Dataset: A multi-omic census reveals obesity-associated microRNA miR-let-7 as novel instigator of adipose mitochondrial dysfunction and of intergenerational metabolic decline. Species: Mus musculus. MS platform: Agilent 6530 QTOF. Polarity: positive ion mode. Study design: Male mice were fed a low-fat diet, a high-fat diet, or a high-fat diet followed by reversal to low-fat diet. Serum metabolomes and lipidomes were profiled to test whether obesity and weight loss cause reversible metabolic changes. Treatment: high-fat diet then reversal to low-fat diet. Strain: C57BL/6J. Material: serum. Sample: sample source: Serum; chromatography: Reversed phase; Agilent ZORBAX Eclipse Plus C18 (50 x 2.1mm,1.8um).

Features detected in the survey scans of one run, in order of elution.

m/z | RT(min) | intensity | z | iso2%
133.097 | 0.87 | 2.5e3 | - | -
520.833 | 0.88 | 2.8e3 | - | -
845.798 | 0.88 | 1.1e3 | - | -
310.914 | 0.89 | 3.3e3 | - | -
980.768 | 0.89 | 3.3e3 | - | -
582.862 | 0.89 | 2.3e3 | - | -
598.999 | 0.89 | 1.3e3 | - | -
122.924 | 0.89 | 1.2e3 | - | -
313.038 | 0.89 | 7.7e2 | - | -
142.946 | 0.89 | 2.6e3 | - | -
258.900 | 0.89 | 1.2e3 | - | -
284.909 | 0.90 | 3.8e3 | - | -
410.855 | 0.90 | 4.3e3 | - | -
342.869 | 0.90 | 3.6e3 | - | -
412.854 | 0.90 | 2.4e3 | - | -
344.864 | 0.90 | 2.4e3 | - | -
148.935 | 0.90 | 2.1e3 | - | -
536.803 | 0.90 | 2.1e3 | - | -
468.814 | 0.90 | 1.9e3 | - | -
200.040 | 0.90 | 1.8e3 | - | -
538.798 | 0.90 | 1.7e3 | - | -
598.756 | 0.90 | 8.8e2 | - | -
274.881 | 0.91 | 2.9e3 | - | -
402.825 | 0.91 | 2.7e3 | - | -
400.826 | 0.91 | 2.5e3 | - | -
334.836 | 0.91 | 2.4e3 | - | -
332.839 | 0.91 | 2.1e3 | - | -
460.785 | 0.91 | 1.9e3 | - | -
528.768 | 0.91 | 1.8e3 | - | -
276.879 | 0.91 | 1.8e3 | - | -
470.812 | 0.91 | 1.5e3 | - | -
586.729 | 0.91 | 1.3e3 | - | -
458.785 | 0.91 | 1.1e3 | - | -
336.835 | 0.91 | 9.5e2 | - | -
408.776 | 0.91 | 8.7e2 | - | -
210.888 | 0.91 | 8.0e2 | - | -
602.703 | 0.91 | 7.6e2 | - | -
266.850 | 0.91 | 3.0e3 | - | -
264.853 | 0.91 | 2.6e3 | - | -
392.796 | 0.91 | 2.2e3 | - | -
450.753 | 0.91 | 2.0e3 | - | -
518.742 | 0.91 | 1.9e3 | - | -
324.807 | 0.91 | 1.9e3 | - | -
390.798 | 0.91 | 1.7e3 | - | -
576.697 | 0.91 | 1.5e3 | - | -
394.792 | 0.91 | 1.4e3 | - | -
442.722 | 0.91 | 1.2e3 | - | -
462.781 | 0.91 | 9.5e2 | - | -
578.694 | 0.91 | 9.3e2 | - | -
510.710 | 0.91 | 9.2e2 | - | -
452.751 | 0.91 | 8.8e2 | - | -
704.636 | 0.91 | 7.5e2 | - | -
588.727 | 0.91 | 7.2e2 | - | -
398.749 | 0.91 | 6.9e2 | - | -
211.142 | 0.92 | 4.1e3 | 1 | -
152.068 | 0.92 | 2.0e3 | - | -
322.811 | 0.92 | 1.8e3 | - | -
382.768 | 0.92 | 1.6e3 | - | -
508.711 | 0.92 | 1.4e3 | - | -
380.768 | 0.92 | 1.1e3 | - | -
568.669 | 0.92 | 9.8e2 | - | -
326.803 | 0.92 | 8.8e2 | - | -
456.703 | 0.92 | 7.9e2 | - | -
634.656 | 0.92 | 7.7e2 | - | -
120.002 | 0.92 | 8.8e2 | - | -
636.649 | 0.92 | 8.0e2 | - | -
282.831 | 0.92 | 7.7e2 | - | -
268.846 | 0.92 | 7.7e2 | - | -
189.158 | 0.93 | 2.3e3 | - | -
112.896 | 0.93 | 1.9e3 | - | -
227.112 | 0.93 | 9.1e2 | - | -
213.075 | 0.93 | 8.7e2 | - | -
498.688 | 0.93 | 7.0e2 | - | -
197.101 | 0.94 | 3.9e3 | - | -
98.920 | 0.94 | 2.9e3 | - | -
207.015 | 0.94 | 1.1e3 | - | -
443.064 | 0.94 | 6.9e2 | - | -
113.021 | 0.94 | 3.5e3 | - | -
225.035 | 0.95 | 3.2e3 | - | -
248.997 | 0.95 | 1.4e3 | - | -
60.082 | 0.95 | 8.8e2 | - | -
138.906 | 0.95 | 3.5e3 | - | -
256.821 | 0.95 | 3.4e3 | - | -
494.842 | 0.95 | 3.2e3 | - | -
254.824 | 0.95 | 3.0e3 | - | -
374.737 | 0.95 | 2.2e3 | - | -
430.697 | 0.95 | 2.1e3 | - | -
258.818 | 0.95 | 2.1e3 | - | -
372.740 | 0.95 | 2.0e3 | - | -
492.845 | 0.95 | 2.0e3 | - | -
140.904 | 0.95 | 1.8e3 | - | -
152.033 | 0.95 | 1.8e3 | - | -
314.780 | 0.95 | 1.6e3 | - | -
343.861 | 0.95 | 1.4e3 | - | -
370.742 | 0.95 | 1.3e3 | - | -
285.900 | 0.95 | 1.3e3 | - | -
214.838 | 0.95 | 1.3e3 | - | -
88.076 | 0.95 | 1.3e3 | - | -
388.709 | 0.95 | 1.2e3 | - | -
488.651 | 0.95 | 1.2e3 | - | -
312.781 | 0.95 | 1.2e3 | - | -
490.651 | 0.95 | 1.1e3 | - | -
390.708 | 0.95 | 1.1e3 | - | -
272.796 | 0.95 | 9.9e2 | - | -
185.959 | 0.95 | 9.6e2 | - | -
345.858 | 0.95 | 9.4e2 | - | -
846.579 | 0.95 | 9.2e2 | - | -
492.649 | 0.95 | 9.2e2 | - | -
178.059 | 0.95 | 9.0e2 | - | -
434.692 | 0.95 | 8.3e2 | - | -
672.709 | 0.95 | 7.9e2 | - | -
546.612 | 0.95 | 7.9e2 | - | -
550.607 | 0.95 | 7.8e2 | - | -
862.565 | 0.95 | 7.6e2 | - | -
610.757 | 0.95 | 7.6e2 | - | -
842.592 | 0.95 | 7.2e2 | - | -
860.571 | 0.95 | 7.1e2 | - | -
798.413 | 0.95 | 7.0e2 | - | -
800.414 | 0.95 | 7.0e2 | - | -
606.573 | 0.95 | 6.9e2 | - | -
198.862 | 0.96 | 3.9e3 | - | -
376.928 | 0.96 | 3.4e3 | - | -
221.027 | 0.96 | 2.9e3 | - | -
309.134 | 0.96 | 2.2e3 | - | -
496.840 | 0.96 | 2.2e3 | - | -
214.059 | 0.96 | 2.0e3 | - | -
227.945 | 0.96 | 1.5e3 | - | -
432.694 | 0.96 | 1.4e3 | - | -
164.028 | 0.96 | 1.4e3 | - | -
285.906 | 0.96 | 1.3e3 | - | -
84.045 | 0.96 | 1.2e3 | - | -
350.052 | 0.96 | 1.1e3 | - | -
249.001 | 0.96 | 1.1e3 | - | -
510.820 | 0.96 | 1.1e3 | - | -
428.697 | 0.96 | 1.1e3 | - | -
212.838 | 0.96 | 1.1e3 | - | -
552.802 | 0.96 | 1.1e3 | - | -
512.815 | 0.96 | 9.3e2 | - | -
287.900 | 0.96 | 9.3e2 | - | -
564.586 | 0.96 | 8.6e2 | - | -
554.797 | 0.96 | 8.5e2 | - | -
69.034 | 0.96 | 8.4e2 | - | -
498.840 | 0.96 | 7.6e2 | - | -
904.547 | 0.96 | 7.4e2 | - | -
101.071 | 0.96 | 7.2e2 | - | -
566.577 | 0.96 | 7.0e2 | - | -
378.925 | 0.96 | 3.1e3 | - | -
263.010 | 0.96 | 2.8e3 | - | -
85.029 | 0.96 | 2.7e3 | - | -
177.133 | 0.96 | 2.1e3 | - | -
163.062 | 0.96 | 2.0e3 | - | -
151.048 | 0.96 | 1.9e3 | - | -
97.029 | 0.96 | 1.6e3 | - | -
170.058 | 0.96 | 1.6e3 | - | -
74.061 | 0.96 | 1.3e3 | - | -
272.792 | 0.96 | 1.2e3 | - | -
214.836 | 0.96 | 1.2e3 | - | -
186.073 | 0.96 | 1.2e3 | - | -
98.983 | 0.96 | 1.1e3 | - | -
506.626 | 0.96 | 9.1e2 | - | -
461.778 | 0.96 | 8.4e2 | - | -
548.614 | 0.96 | 8.4e2 | - | -
245.075 | 0.97 | 3.5e3 | - | -
320.131 | 0.97 | 3.1e3 | - | -
292.198 | 0.97 | 2.9e3 | - | -
102.055 | 0.97 | 2.4e3 | - | -
126.023 | 0.97 | 2.2e3 | - | -
159.077 | 0.97 | 1.8e3 | - | -
158.043 | 0.97 | 9.4e2 | - | -
670.713 | 0.97 | 7.9e2 | - | -
276.986 | 0.97 | 7.1e2 | - | -
410.007 | 0.97 | 6.9e2 | - | -
137.070 | 0.97 | 2.5e3 | - | -
365.104 | 0.97 | 2.0e3 | - | -
448.666 | 0.97 | 1.0e3 | - | -
167.071 | 0.97 | 7.8e2 | - | -
508.826 | 0.97 | 7.8e2 | - | -
163.217 | 0.97 | 7.4e2 | - | -
323.005 | 0.98 | 2.1e3 | - | -
103.040 | 0.98 | 1.7e3 | - | -
388.712 | 0.98 | 1.0e3 | - | -
428.700 | 0.98 | 8.6e2 | - | -
76.076 | 0.98 | 8.0e2 | - | -
151.144 | 0.98 | 3.5e3 | - | -
200.069 | 0.98 | 2.2e3 | - | -
200.859 | 0.98 | 1.5e3 | - | -
316.113 | 0.98 | 1.3e3 | - | -
125.021 | 0.98 | 9.5e2 | - | -
390.713 | 0.98 | 8.6e2 | - | -
334.942 | 0.98 | 8.3e2 | - | -
152.026 | 0.99 | 2.1e3 | - | -
301.173 | 0.99 | 1.9e3 | - | -
157.095 | 0.99 | 1.9e3 | - | -
515.020 | 0.99 | 1.5e3 | - | -
186.069 | 0.99 | 1.1e3 | - | -
429.085 | 0.99 | 7.7e2 | - | -
509.012 | 0.99 | 7.0e2 | - | -
281.172 | 1.00 | 3.9e3 | - | -
320.229 | 1.00 | 2.0e3 | - | -
83.022 | 1.00 | 3.9e3 | - | -
